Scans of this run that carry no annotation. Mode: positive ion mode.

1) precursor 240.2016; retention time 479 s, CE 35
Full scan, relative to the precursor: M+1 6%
strong (>30%): 60.1106 77.5376 80.7611 81.6923 85.4076 125.7680 137.0459 173.5465 240.2025

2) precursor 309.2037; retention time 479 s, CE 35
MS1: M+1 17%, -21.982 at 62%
strong (>30%): 309.2047
medium (5-30%): 80.9483 84.9599 154.9844 281.1713

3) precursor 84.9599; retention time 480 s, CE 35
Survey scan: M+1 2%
strong (>30%): 57.6793 67.1115 75.1034 83.2551

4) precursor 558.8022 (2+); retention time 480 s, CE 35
strong (>30%): 86.0970 215.1402 243.1353 345.2144
medium (5-30%): 70.0656 84.0812 104.0532 126.8161 147.1136 171.1134 558.8050 573.3264 706.7765 743.4338

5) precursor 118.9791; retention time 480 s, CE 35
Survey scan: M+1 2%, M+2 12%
strong (>30%): 55.0546 69.0702 72.0448 72.0812 76.9377 87.0807 91.0547

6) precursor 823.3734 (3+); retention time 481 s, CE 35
strong (>30%): 70.0655 86.0969 104.0533 150.0591 549.5896 730.0112
medium (5-30%): 133.0322 281.0998 326.1714 329.9601 662.6481 679.1888 901.9643 1977.2111

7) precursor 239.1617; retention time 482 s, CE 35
strong (>30%): 239.1630
medium (5-30%): 57.0703 68.9744 95.0859

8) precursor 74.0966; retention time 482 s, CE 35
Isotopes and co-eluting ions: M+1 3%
strong (>30%): 74.0969
medium (5-30%): 50.1179 51.5345 52.4444 60.1462

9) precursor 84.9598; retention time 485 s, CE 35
strong (>30%): 50.4714 50.5210 51.1813 56.9651

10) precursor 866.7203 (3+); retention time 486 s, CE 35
strong (>30%): 104.0534 150.0590 217.1384
medium (5-30%): 56.0499 61.0112 70.0656 172.1163 215.2815 231.0989 281.1007 730.7515 1271.2710 1564.7673 1628.1282

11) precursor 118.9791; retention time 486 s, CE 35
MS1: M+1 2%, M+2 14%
strong (>30%): 59.0494 63.0081 69.0702 72.0447 72.0812 85.8754 91.0546 93.0073

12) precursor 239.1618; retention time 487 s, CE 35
strong (>30%): 239.1630
medium (5-30%): 52.9384 60.0073 81.0703 95.0905

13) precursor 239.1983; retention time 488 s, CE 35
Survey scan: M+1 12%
strong (>30%): 239.1993
medium (5-30%): 61.9713 81.0702

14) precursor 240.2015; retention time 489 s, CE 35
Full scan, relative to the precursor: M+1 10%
strong (>30%): 80.0874 128.8509 134.0106 240.2028

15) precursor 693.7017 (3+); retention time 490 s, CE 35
strong (>30%): 86.0970 132.1025 173.5477 219.1350
medium (5-30%): 71.2467 112.8446 188.7435 390.6070 693.7044 1015.5287 1324.6465 1644.1056 1685.8608 1932.6307

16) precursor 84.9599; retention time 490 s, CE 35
strong (>30%): 56.9651 65.4482 68.1955 68.3074 68.5612 72.9363 73.4638 73.7279

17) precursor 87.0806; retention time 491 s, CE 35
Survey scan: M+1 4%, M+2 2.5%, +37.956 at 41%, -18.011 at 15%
strong (>30%): 69.0703 87.0809
medium (5-30%): 87.0839

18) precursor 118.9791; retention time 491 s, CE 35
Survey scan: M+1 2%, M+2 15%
strong (>30%): 54.9925 72.0447 72.0812 87.0808 91.0547

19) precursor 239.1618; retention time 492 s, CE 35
strong (>30%): 239.1629
medium (5-30%): 54.9307 55.9448 67.0545 73.0471 153.0093 192.9594

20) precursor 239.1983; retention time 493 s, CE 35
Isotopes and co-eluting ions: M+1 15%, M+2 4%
strong (>30%): 239.1991
medium (5-30%): 141.1296 165.8396
weak (<5%): 63.8966

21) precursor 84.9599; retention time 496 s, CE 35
strong (>30%): 50.7225 52.7312 56.8984 57.0146 73.5850 78.2941 79.6222 81.5397

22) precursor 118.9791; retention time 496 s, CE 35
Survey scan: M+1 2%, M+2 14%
strong (>30%): 63.0079 69.0702 72.0449 72.0811 86.9348 87.0809 91.0546

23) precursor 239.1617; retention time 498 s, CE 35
strong (>30%): 239.1631
medium (5-30%): 81.0703 96.0155 182.9437 198.1904 209.9100 232.8050

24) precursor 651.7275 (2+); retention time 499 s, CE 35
strong (>30%): 104.0534 150.0591
medium (5-30%): 56.0498 61.0109 70.0655 113.0714 133.0323 173.5357 189.0704 213.0882 281.1005 456.1932 511.6841 512.1876

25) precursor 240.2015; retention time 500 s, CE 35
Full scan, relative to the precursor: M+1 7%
strong (>30%): 131.0776 240.2025
medium (5-30%): 58.9056 153.9155 184.9963

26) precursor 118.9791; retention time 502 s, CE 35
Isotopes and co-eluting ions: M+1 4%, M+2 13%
strong (>30%): 69.0700 72.0448 72.0811 87.0808 91.0545

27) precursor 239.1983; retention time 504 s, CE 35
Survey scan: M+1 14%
strong (>30%): 239.1993
medium (5-30%): 81.0702 107.0861 111.1161 119.0861 175.1004

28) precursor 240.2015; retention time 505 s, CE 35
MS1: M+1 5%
strong (>30%): 50.6497 58.9648 94.9949 137.7532 139.4821 240.2021

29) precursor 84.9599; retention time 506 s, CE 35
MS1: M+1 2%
strong (>30%): 50.0697 56.9651 62.9433

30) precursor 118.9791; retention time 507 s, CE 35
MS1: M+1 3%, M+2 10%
strong (>30%): 54.9678 55.0545 59.0494 59.9754 65.9345 69.0702 72.0448 72.0810 87.0809 91.0546 103.9647 106.1008

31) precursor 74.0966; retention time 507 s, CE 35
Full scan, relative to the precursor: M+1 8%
strong (>30%): 74.0969
medium (5-30%): 55.0546 67.8762 68.1052 68.5291 72.4965
weak (<5%): 68.9554

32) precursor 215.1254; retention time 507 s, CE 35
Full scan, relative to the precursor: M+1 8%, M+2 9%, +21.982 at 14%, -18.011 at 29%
strong (>30%): 215.1263
medium (5-30%): 54.0083 55.0546 57.0701 67.0545 69.0702 80.9727 81.0703 95.0860 109.1016 123.0811 127.1119 149.9789 149.9984

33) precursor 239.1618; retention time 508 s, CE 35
strong (>30%): 239.1632
medium (5-30%): 64.9562 81.0702 109.0654 110.9288 113.0600 121.8629 123.0809 236.8086

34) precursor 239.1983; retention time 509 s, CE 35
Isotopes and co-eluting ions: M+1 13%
strong (>30%): 239.1992
medium (5-30%): 58.9100 67.0546 81.0703 95.0861 108.9675 109.0652 113.0606 119.0863 127.0760 193.1229 197.0372 220.0371 233.9915

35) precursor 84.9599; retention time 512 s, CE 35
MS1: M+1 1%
strong (>30%): 51.4672 52.1412 55.0592 56.9652 57.3644 59.0203 61.1078 77.1493 78.5902

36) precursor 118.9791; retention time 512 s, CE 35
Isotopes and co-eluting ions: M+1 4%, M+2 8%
strong (>30%): 58.9740 65.0023 72.0447 81.9199 87.0808

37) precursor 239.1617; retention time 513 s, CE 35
strong (>30%): 127.0757 239.1627
medium (5-30%): 52.9673 57.0703 64.0267 64.0473 67.0546 73.0470 85.0793 113.0602 140.0844 165.1283

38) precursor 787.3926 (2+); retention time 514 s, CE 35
strong (>30%): 72.0811 86.0968 201.1240 229.1192 284.1248 316.1525 544.2626 657.3502
medium (5-30%): 70.0655 431.1786 526.2528 639.3381 917.4471 1565.4467

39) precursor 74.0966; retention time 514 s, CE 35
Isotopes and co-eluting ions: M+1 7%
strong (>30%): 74.0969
medium (5-30%): 59.5985

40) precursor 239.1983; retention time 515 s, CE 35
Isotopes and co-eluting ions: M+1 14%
strong (>30%): 239.1991
medium (5-30%): 81.0702 95.0858 96.9051 113.0600 119.0861 123.0809 127.0758 151.1123 181.8296 187.2294

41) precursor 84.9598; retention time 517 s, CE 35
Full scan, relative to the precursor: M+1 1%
strong (>30%): 51.6131 59.7014 64.6669 80.6099 82.6191

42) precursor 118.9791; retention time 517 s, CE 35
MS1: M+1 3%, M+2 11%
strong (>30%): 57.9504 59.0494 72.0448 87.0808 91.0548 97.1010 108.9586

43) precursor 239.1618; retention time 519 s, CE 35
strong (>30%): 239.1630
medium (5-30%): 77.9629 81.0704 87.1123 127.0757 176.0957 193.1227 199.9993 215.0555

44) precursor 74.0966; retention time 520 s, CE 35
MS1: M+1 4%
strong (>30%): 74.0969
medium (5-30%): 54.7797 57.2800 67.9821
weak (<5%): 62.3133 66.2457

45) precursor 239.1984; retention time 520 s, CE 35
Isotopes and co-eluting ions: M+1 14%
strong (>30%): 239.1995
medium (5-30%): 59.0736 76.9925 80.0633 80.9483 81.0702 95.0860

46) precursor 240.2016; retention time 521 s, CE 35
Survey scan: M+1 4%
strong (>30%): 118.1424 125.0595 144.8759 162.1507

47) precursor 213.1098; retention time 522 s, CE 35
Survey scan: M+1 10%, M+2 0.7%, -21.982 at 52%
strong (>30%): 213.1108
weak (<5%): 84.9603

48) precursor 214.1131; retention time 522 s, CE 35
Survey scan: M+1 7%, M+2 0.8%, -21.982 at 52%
strong (>30%): 214.1141
medium (5-30%): 95.0495
weak (<5%): 66.9275 72.9772 77.0390 81.0701 105.0450 141.0009

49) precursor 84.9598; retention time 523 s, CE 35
strong (>30%): 54.8436 54.9565

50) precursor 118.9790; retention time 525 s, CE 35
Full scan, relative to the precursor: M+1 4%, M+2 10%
strong (>30%): 52.0402 57.9765 59.0494 72.0448 72.0810 87.0808 95.0363 97.9623

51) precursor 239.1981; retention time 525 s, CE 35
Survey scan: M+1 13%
strong (>30%): 239.1993
medium (5-30%): 67.0546 81.0702 90.1238 95.0496 95.0858 105.0707 123.0445 137.0606 151.0759 152.1146 193.1235

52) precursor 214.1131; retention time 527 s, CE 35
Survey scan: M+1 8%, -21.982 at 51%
strong (>30%): 214.1142
medium (5-30%): 64.0052 77.0198 77.0391 95.0495 141.0010 148.8902 158.0280

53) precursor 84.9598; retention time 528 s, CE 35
strong (>30%): 54.8744 60.1893 62.6649 64.2277 77.8281

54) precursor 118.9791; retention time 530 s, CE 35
strong (>30%): 59.0495 68.9799 72.0447 72.0811 87.0806 91.0546 100.1297

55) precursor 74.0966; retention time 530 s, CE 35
strong (>30%): 74.0969
medium (5-30%): 55.1148 57.0936
weak (<5%): 57.2363 58.3624 59.6092 65.0017

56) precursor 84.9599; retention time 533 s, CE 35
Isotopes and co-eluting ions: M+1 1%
strong (>30%): 50.4274 52.6212

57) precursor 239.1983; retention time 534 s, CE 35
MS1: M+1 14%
strong (>30%): 239.1992
medium (5-30%): 80.9483 81.0704 120.9662 123.0446 123.0812 159.1487 171.8995

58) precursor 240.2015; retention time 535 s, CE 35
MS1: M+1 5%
strong (>30%): 94.9499 198.9409 240.2025

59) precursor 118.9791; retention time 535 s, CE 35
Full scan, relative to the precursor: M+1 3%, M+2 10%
strong (>30%): 66.0675 69.0704 72.0448 72.0810 77.0848 91.0544

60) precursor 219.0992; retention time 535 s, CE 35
strong (>30%): 56.9485 59.0494 65.0428 81.0704 82.9453 95.0495 131.0861 171.8438 173.0965 175.0021 190.9969 203.1443 205.0127 219.1010

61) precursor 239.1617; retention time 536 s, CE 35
strong (>30%): 239.1629
medium (5-30%): 57.0701 58.9954 93.0701 95.0860 116.0984 119.0863 123.0446 123.1174 165.1283 193.0617 193.1224

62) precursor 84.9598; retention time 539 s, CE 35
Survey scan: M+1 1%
strong (>30%): 51.8641 65.3650 66.0997 74.6814 79.3284

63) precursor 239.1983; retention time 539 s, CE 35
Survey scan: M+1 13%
strong (>30%): 239.1992
medium (5-30%): 67.0546 81.0703 91.0546 91.0578 92.9645 105.0704 107.0860 108.9777 119.0863 123.0808
weak (<5%): 89.0469 222.8848

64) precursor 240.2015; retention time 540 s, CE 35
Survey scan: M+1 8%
strong (>30%): 134.1258 142.1012 240.2031

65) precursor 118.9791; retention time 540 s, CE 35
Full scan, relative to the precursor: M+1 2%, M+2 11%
strong (>30%): 55.0545 69.0702 72.0446 72.0811

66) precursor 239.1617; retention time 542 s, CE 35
strong (>30%): 239.1633
medium (5-30%): 80.9483 81.0703 91.0547 93.0703 95.0495 95.0861 105.0338 107.0860 109.0655 123.0447 143.1730 193.1238 200.9799

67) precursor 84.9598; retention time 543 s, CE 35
strong (>30%): 50.3838 50.7151 52.0436 52.7863 56.9651 60.6205 67.9283 75.2991

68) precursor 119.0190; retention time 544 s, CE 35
strong (>30%): 53.0462 72.0449 72.0812 72.0864 87.0808

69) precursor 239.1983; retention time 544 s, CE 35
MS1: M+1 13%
strong (>30%): 239.1993
medium (5-30%): 59.0178 59.0494 67.0546 80.9483 81.0704 95.0497 97.9677 105.0340 107.0860 109.1016 123.0446

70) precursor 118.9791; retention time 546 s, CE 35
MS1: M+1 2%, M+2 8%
strong (>30%): 50.9338 55.5442 69.0702 72.0810 93.6484 101.6910

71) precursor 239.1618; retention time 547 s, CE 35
strong (>30%): 239.1632
medium (5-30%): 57.0701 80.9481 83.9089 94.9302 95.0860 123.0445 123.0809 135.1176 137.0603 151.0758 193.2124 221.1542

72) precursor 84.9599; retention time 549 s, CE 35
strong (>30%): 50.6000 50.8397 51.6128 58.7209 59.6075 60.1197 63.4772 64.8279 66.8382 67.4914 71.1212 77.1869

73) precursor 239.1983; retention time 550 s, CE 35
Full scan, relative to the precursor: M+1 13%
strong (>30%): 239.1994
medium (5-30%): 57.0701 66.9072 67.0546 72.0447 95.0860 107.0860 137.0607 155.0112 166.0110 193.1236 221.1544 231.7979

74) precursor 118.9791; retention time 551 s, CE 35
strong (>30%): 63.0373 72.0447 72.0812 87.0809

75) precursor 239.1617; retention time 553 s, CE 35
strong (>30%): 239.1629
medium (5-30%): 50.9392 57.0701 58.0544 67.0546 80.9483 81.0703 91.9017 95.0860 100.8530 121.1019 127.0286 127.0756 133.1074

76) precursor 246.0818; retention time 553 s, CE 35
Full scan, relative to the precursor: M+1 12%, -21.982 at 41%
strong (>30%): 56.1663 58.5187 58.9191 59.2967 97.1524 97.6585 102.4239 138.2202 173.5346 205.8265 246.0824

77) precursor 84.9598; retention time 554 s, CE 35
strong (>30%): 56.2866 74.2699 81.6210

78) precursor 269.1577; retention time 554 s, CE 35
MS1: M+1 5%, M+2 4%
strong (>30%): 57.0702 62.0237 67.0546 81.0701 83.0859 93.0702 95.0858 98.8619 106.0003 107.0861 150.8902 171.8924 226.0344 260.2801

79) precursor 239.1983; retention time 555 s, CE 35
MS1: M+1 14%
strong (>30%): 239.1992
medium (5-30%): 55.0546 57.0702 69.0704 80.9483 81.0703 84.0523 109.1018 123.0806 137.0601 139.0808 175.1486 193.1593 221.1546

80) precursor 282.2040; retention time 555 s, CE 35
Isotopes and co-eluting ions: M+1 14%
strong (>30%): 250.1789 282.2054

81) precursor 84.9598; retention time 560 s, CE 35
strong (>30%): 50.1564 50.8344 55.6180 61.2644 66.3259 68.0599 76.3333

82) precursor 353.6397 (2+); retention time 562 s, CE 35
strong (>30%): 137.0241 353.6412
medium (5-30%): 138.0274 141.1029 192.0663 233.0932 277.1195 285.6329 286.1345 570.2590

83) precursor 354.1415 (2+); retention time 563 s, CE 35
strong (>30%): 137.0241
medium (5-30%): 138.0273 141.1030 192.0664 233.0931 277.1195 285.6329 286.1345 354.1428 570.2586

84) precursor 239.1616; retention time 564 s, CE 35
strong (>30%): 239.1630
medium (5-30%): 57.0702 69.9522 81.0703 95.0858 109.1015 119.0861 149.9613 149.9821 150.0029 150.0127 157.1771 193.1598 221.1536

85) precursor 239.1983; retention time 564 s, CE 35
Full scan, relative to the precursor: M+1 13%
strong (>30%): 239.1993
medium (5-30%): 57.0702 81.0703 95.0860 123.0447 124.8465 139.0754 193.1598 221.1541

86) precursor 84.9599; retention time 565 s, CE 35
strong (>30%): 68.0703 74.9301 79.6355

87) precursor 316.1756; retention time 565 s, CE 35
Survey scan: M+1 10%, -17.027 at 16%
strong (>30%): 57.0701 208.1093 217.1153
medium (5-30%): 154.0867

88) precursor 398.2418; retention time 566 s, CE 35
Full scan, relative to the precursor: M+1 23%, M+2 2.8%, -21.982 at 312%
strong (>30%): 398.2437

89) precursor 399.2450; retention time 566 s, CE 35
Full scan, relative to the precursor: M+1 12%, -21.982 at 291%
strong (>30%): 399.2469
medium (5-30%): 398.2436

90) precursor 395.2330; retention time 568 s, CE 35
strong (>30%): 377.2646 378.2675 395.2350
medium (5-30%): 57.0703 275.1768 302.1877 303.1912
weak (<5%): 304.1944

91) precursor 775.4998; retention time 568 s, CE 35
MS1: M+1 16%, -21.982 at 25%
strong (>30%): 398.2434 399.2468 400.2495

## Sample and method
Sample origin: Vibrio cholerae
MS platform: Thermo Fusion Orbitrap
Material: bacterial cells
Strain: N16961 background
Method: rp pos
Genotype: wild type
Sample: sample source: Bacterial origin
Title: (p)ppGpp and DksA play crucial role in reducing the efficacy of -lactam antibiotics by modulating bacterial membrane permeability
